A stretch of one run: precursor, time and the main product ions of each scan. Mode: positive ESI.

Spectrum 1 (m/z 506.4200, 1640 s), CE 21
66.9297[289] / 67.9927[312] / 88.1122[337] / 102.1278[310] / 116.1070[999] / 227.2072[284] / 446.4358[293]

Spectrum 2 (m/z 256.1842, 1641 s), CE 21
88.0756[15] / 194.0092[67] / 203.0856[15] / 256.1841[999]

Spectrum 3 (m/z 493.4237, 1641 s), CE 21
102.1276[999] / 103.1310[244]

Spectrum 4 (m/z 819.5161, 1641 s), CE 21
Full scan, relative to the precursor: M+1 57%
153.9524[216] / 156.1010[229] / 160.1643[204] / 235.8630[204] / 349.1378[233] / 369.3804[273] / 413.2664[999] / 717.2521[250] / 798.9941[223]

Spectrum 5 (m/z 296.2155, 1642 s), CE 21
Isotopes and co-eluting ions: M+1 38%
90.9765[18] / 125.1072[214] / 207.1855[419] / 296.2154[999]

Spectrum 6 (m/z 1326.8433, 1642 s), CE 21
142.8167[874] / 242.1823[868] / 269.9252[804] / 293.8531[884] / 530.8551[852] / 581.8076[843] / 918.4978[990] / 1286.1805[999]

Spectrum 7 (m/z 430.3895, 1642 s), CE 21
60.0808[514] / 64.9774[252] / 78.1107[77] / 133.9425[77] / 158.9641[999] / 161.0010[74] / 167.8740[76] / 208.9525[102] / 233.1418[71] / 311.2927[172] / 360.0284[106] / 430.3893[359]

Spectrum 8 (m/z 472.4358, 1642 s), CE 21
102.1277[999] / 173.8299[179] / 302.0114[177] / 421.1462[167]

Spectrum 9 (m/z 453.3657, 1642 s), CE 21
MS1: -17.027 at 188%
60.0808[999] / 61.0842[247] / 103.8527[133] / 120.0031[139] / 240.0745[161] / 361.0975[182]

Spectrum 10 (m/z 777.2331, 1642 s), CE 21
193.0941[304] / 355.0693[854] / 356.0699[753] / 368.8694[296] / 627.8621[352] / 654.1638[337] / 722.3052[350] / 777.2318[999]

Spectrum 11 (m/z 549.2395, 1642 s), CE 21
62.0419[225] / 78.0618[293] / 88.9406[309] / 159.1811[241] / 346.3436[274] / 413.2661[999]

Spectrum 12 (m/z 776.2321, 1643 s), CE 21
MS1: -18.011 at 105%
203.0854[999] / 299.0621[287] / 355.0709[423] / 362.1175[199] / 371.1012[399] / 413.2683[182] / 429.0911[281] / 445.1216[239] / 776.2306[632]

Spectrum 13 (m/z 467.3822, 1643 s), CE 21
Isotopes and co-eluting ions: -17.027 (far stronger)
66.0321[249] / 74.0965[999] / 75.0018[295] / 75.0999[322] / 84.1160[381] / 85.8800[302] / 287.3230[302]

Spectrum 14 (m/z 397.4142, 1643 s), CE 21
66.5106[661] / 78.6656[747] / 79.1253[756] / 82.6490[800] / 100.1578[999] / 105.7513[848] / 158.0646[775] / 205.9361[761]

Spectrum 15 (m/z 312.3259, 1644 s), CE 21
151.8144[24] / 312.3263[999]

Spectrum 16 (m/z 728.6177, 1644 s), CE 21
88.8893[999] / 158.9635[874] / 166.0132[969] / 255.9823[894] / 399.0117[994]

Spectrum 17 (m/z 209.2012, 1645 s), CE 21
149.0233[278] / 167.0339[45] / 209.2011[999]

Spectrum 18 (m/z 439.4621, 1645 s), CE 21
50.0274[891] / 102.1277[999] / 275.2689[846] / 434.2233[969]

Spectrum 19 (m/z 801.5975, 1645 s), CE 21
94.0182[339] / 156.0701[350] / 185.2077[378] / 222.9570[364] / 380.3911[344] / 413.2668[999] / 455.9120[366] / 490.9993[364]

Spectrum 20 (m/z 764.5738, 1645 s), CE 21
102.1276[999] / 110.9230[80] / 158.9645[115] / 206.9088[92] / 244.8106[76] / 396.8744[86] / 413.2660[187] / 534.6410[86] / 540.1172[83] / 540.1772[70] / 760.9033[84] / 764.5695[371]

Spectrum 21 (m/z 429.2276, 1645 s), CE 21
140.8802[591] / 359.0266[999]

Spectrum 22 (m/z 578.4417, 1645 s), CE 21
88.1120[964] / 182.1188[967] / 361.0931[881] / 427.7289[999]

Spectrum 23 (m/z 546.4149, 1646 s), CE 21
156.1382[999] / 167.1942[241] / 184.9054[234] / 206.9831[222] / 214.9442[220] / 353.1072[246]

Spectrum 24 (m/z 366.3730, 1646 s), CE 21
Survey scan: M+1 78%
74.9105[9] / 104.8976[9] / 284.2942[109] / 364.1848[10] / 366.3729[999]

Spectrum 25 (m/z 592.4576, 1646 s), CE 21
98.0951[825] / 130.9132[996] / 219.9934[937] / 224.0295[842] / 484.5883[999]

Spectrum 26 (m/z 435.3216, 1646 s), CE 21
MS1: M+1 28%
60.0195[999] / 70.0161[931] / 158.0173[991] / 431.8275[993]

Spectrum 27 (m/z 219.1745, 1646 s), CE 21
50.9576[21] / 68.9940[24] / 97.1310[20] / 100.0432[21] / 170.0272[19] / 219.1742[999]

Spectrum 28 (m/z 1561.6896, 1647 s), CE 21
192.3938[670] / 202.0898[999] / 212.2850[609] / 221.9181[628] / 1200.8507[779] / 1283.7112[799]

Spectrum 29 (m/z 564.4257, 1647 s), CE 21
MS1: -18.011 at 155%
246.9327[754] / 383.1122[832] / 515.6105[999]

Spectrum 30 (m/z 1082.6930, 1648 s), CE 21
163.1114[25] / 219.1744[30] / 413.2650[50] / 415.1732[45] / 474.4968[25] / 527.9458[27] / 563.2272[412] / 619.2885[256] / 675.3525[334] / 729.2867[139] / 731.4141[348] / 785.3518[42] / 787.4766[100] / 841.4118[29] / 843.5386[30] / 895.7733[29] / 919.4938[29] / 1082.6926[999]

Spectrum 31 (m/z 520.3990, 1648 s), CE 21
58.7376[786] / 70.4495[748] / 72.5732[733] / 83.1597[718] / 103.1579[733] / 130.0529[925] / 130.4814[789] / 137.3868[871] / 146.7735[946] / 154.7065[974] / 400.3434[999]

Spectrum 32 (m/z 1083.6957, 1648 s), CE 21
170.1093[39] / 219.1746[53] / 269.1727[44] / 413.2650[54] / 563.2267[233] / 564.2305[209] / 619.2890[89] / 620.2916[183] / 675.3533[135] / 676.3577[186] / 730.2927[55] / 731.4146[96] / 732.4180[268] / 787.4769[52] / 788.4791[85] / 844.5415[52] / 857.9480[38] / 1083.6967[999]

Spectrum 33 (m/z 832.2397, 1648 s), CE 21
116.0329[55] / 149.0449[93] / 158.9643[102] / 221.0848[116] / 239.0950[81] / 281.0522[57] / 299.0620[199] / 355.0702[499] / 359.0277[67] / 413.2668[130] / 415.0375[77] / 646.3099[53] / 832.2391[999]

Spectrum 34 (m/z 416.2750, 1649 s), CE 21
77.9471[45] / 235.1055[46] / 237.9997[48] / 254.1698[48] / 416.2747[999]

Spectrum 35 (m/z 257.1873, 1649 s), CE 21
64.9679[18] / 177.8259[17] / 194.2001[19] / 195.0123[48] / 196.0048[21] / 257.1876[999]

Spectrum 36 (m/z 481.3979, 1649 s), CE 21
58.0592[225] / 61.9821[229] / 63.8931[225] / 88.1122[999] / 98.1261[252] / 165.8402[229] / 218.0633[230] / 363.7900[264] / 388.8538[230] / 413.2663[501]

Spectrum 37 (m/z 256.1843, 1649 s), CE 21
88.0757[9] / 125.1072[9] / 194.0093[68] / 256.1841[999]

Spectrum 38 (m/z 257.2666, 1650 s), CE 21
54.9358[9] / 62.0125[8] / 125.1073[10] / 154.9156[7] / 195.0127[24] / 195.8001[9] / 241.7431[9] / 257.2670[999]

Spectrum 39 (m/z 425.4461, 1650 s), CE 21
64.9773[258] / 87.0108[187] / 128.9239[177] / 141.9709[154] / 158.9640[999] / 239.2211[208] / 288.9224[311] / 369.2777[319] / 391.0975[171] / 394.8673[197] / 415.9745[171]

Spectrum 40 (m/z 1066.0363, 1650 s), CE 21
118.0386[570] / 136.0276[661] / 202.0899[999] / 394.6816[571] / 610.4929[558] / 839.5579[693]

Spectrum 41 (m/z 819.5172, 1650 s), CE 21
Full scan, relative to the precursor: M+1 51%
110.0741[99] / 161.8159[70] / 272.2727[76] / 364.2227[71] / 429.2391[999] / 507.7169[67]

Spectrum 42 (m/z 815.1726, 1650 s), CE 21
108.9312[119] / 114.1364[127] / 158.9639[175] / 161.0453[142] / 184.0738[148] / 233.7421[122] / 282.2710[117] / 289.9758[119] / 413.2669[999] / 424.8958[338] / 520.0541[118] / 534.2494[125] / 579.0928[139] / 629.5458[173] / 717.2056[183]

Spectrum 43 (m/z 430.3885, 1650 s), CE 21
60.0808[999] / 64.9774[166] / 67.0752[69] / 135.0215[61] / 158.9640[769] / 180.0634[65] / 360.0302[88] / 430.3879[282]

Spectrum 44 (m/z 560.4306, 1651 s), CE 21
156.0629[217] / 158.9644[999] / 166.0910[245] / 170.1539[934] / 172.0576[195] / 197.0042[231] / 202.1282[218] / 251.8697[224] / 288.9230[263] / 321.2025[270] / 413.2675[270] / 424.8985[270] / 444.7153[231] / 510.3521[225]

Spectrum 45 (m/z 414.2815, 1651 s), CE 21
171.0052[112] / 189.0158[154] / 190.0196[120] / 301.1409[489] / 302.1445[999]

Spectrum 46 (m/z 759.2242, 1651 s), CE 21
184.0735[114] / 221.0849[48] / 225.0419[50] / 281.0509[72] / 282.0530[70] / 299.0622[218] / 300.0624[106] / 341.0184[63] / 355.0685[76] / 356.0695[50] / 359.0283[52] / 360.0291[51] / 416.0386[67] / 429.0894[56] / 430.0887[93] / 503.1038[41] / 504.1092[59] / 759.2224[999]

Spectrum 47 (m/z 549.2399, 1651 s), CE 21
91.0882[161] / 202.0898[277] / 413.2654[999] / 493.1823[183] / 549.2368[354]

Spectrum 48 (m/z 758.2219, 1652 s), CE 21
149.0450[85] / 167.0551[25] / 184.0733[75] / 200.0607[24] / 221.0845[62] / 225.0436[40] / 239.0950[81] / 281.0506[138] / 299.0618[322] / 302.7256[25] / 341.0176[89] / 355.0691[114] / 359.0285[150] / 415.0357[144] / 429.0855[111] / 446.4304[23] / 503.1070[134] / 758.2212[999]

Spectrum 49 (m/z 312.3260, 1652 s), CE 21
63.0672[8] / 181.1143[8] / 312.3261[999]

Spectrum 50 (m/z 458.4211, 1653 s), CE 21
52.0197[225] / 53.9799[247] / 54.8989[254] / 88.1121[999] / 112.9017[278] / 129.9198[279] / 158.9626[242] / 281.1093[289] / 379.7113[246]

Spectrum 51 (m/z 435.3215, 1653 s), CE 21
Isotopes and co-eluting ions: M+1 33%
58.9518[728] / 88.9826[691] / 100.0941[733] / 164.9204[999] / 293.7417[619] / 392.2878[909]

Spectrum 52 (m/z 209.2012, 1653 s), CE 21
149.0233[207] / 167.0341[25] / 209.2012[999]

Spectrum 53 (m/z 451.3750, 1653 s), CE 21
60.0808[999] / 61.0841[128] / 392.2869[41]

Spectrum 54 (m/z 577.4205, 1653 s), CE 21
88.1120[999] / 89.1153[104] / 91.0860[55] / 367.9863[47] / 577.4225[247]

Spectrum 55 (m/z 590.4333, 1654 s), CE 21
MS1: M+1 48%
102.1277[999] / 103.1311[209] / 114.9348[58] / 147.0311[73] / 203.0852[285] / 225.1649[64] / 313.3164[66] / 373.6998[64]

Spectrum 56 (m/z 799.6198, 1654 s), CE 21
97.8099[869] / 119.4525[813] / 123.6814[838] / 153.3610[767] / 164.3082[999] / 179.5207[790] / 201.0249[858] / 264.4319[840] / 413.2661[981] / 434.1788[932]

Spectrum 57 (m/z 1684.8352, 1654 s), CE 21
213.0629[847] / 262.2312[848] / 433.2991[995] / 496.1751[957] / 628.2604[945] / 1047.6012[999] / 1118.4308[917]

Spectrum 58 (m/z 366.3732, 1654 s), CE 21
284.2948[81] / 366.3728[999]

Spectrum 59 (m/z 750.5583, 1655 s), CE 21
88.1120[999] / 383.3355[97] / 413.2668[766] / 414.0966[93] / 628.4475[99] / 750.5554[485]

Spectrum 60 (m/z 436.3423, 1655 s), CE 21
55.9245[454] / 129.0059[403] / 149.0236[698] / 163.8492[424] / 290.3319[417] / 391.2839[999] / 436.3394[869]

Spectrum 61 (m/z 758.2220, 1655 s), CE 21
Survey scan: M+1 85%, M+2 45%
100.9821[106] / 104.0034[108] / 149.0452[260] / 158.9641[169] / 168.1828[93] / 184.0731[999] / 221.0846[197] / 281.0511[229] / 299.0613[442] / 300.0618[117] / 301.0590[229] / 355.0725[123] / 359.0282[256] / 361.0268[117] / 417.0347[218] / 431.0826[135] / 505.1028[242] / 569.6010[103]

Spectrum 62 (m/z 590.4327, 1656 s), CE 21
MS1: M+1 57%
102.1275[999] / 103.1314[261] / 203.0855[919] / 471.7651[184] / 474.0889[284]

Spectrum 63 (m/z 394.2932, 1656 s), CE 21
71.0857[755] / 149.0232[657] / 150.0269[999] / 151.0284[623] / 184.1660[359] / 341.0872[355]

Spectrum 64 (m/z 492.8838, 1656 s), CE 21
102.1276[999] / 103.1311[46] / 203.0854[71]

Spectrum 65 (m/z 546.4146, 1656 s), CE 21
69.9860[576] / 84.9918[512] / 127.1559[496] / 146.9752[558] / 156.1383[999] / 213.9433[555] / 235.2702[549] / 528.4772[572]

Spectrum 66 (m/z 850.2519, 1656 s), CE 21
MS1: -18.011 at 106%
100.0153[343] / 152.9592[432] / 355.0705[999] / 371.1034[538] / 473.6783[298] / 502.9634[337] / 580.0070[306] / 850.2559[738]

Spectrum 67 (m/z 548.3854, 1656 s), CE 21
60.0808[678] / 76.0670[89] / 97.9841[76] / 229.0521[67] / 270.8781[67] / 321.9921[73] / 377.1882[113] / 410.0491[71] / 413.1737[74] / 433.2509[149] / 454.2914[68] / 472.5167[67] / 489.3136[248] / 548.3857[999]

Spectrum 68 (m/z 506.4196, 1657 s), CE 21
55.9317[448] / 88.1122[479] / 91.1176[469] / 102.1277[999] / 116.1069[887] / 228.7485[429] / 243.0044[460]

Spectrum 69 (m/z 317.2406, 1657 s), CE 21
91.1107[185] / 102.1278[999] / 150.0908[212] / 177.0043[207] / 292.3448[206] / 292.8909[202]

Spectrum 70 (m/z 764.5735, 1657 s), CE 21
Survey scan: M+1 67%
102.1277[999] / 158.9642[126] / 198.9675[65] / 406.8493[65] / 437.5064[58] / 489.1166[67] / 741.0634[60] / 764.5737[337]

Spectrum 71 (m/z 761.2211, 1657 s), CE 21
127.9872[77] / 158.9639[103] / 184.0733[980] / 300.0627[113] / 301.0587[92] / 356.9765[93] / 430.9165[112] / 474.9572[85] / 582.1250[85] / 761.2199[999]

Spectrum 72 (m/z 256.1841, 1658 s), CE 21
88.0757[10] / 194.0093[66] / 256.1842[999]

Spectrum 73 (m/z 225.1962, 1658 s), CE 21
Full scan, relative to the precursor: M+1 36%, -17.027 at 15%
92.0588[7] / 100.1120[60] / 102.1276[30] / 217.2272[7] / 225.1961[999]

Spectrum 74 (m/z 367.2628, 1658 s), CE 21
75.9253[20] / 78.1027[25] / 91.0493[22] / 122.0357[24] / 251.9707[27] / 255.1379[48] / 284.2947[90] / 285.2984[228] / 289.9352[23] / 311.2005[61] / 367.2625[999]

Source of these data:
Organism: Homo sapiens; human cytomegalovirus
Instrument: Thermo Orbitrap Exploris 240
Study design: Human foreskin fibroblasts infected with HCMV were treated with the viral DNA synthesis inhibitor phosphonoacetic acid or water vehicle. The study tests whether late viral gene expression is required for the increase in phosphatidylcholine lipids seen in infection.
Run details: time: 72 hours post infection; treatment: HCMV infection with vehicle (water); strain: primary human foreskin fibroblasts (HFF); material: cultured primary fibroblast cells; method: positive mode, reversed phase C18
Project: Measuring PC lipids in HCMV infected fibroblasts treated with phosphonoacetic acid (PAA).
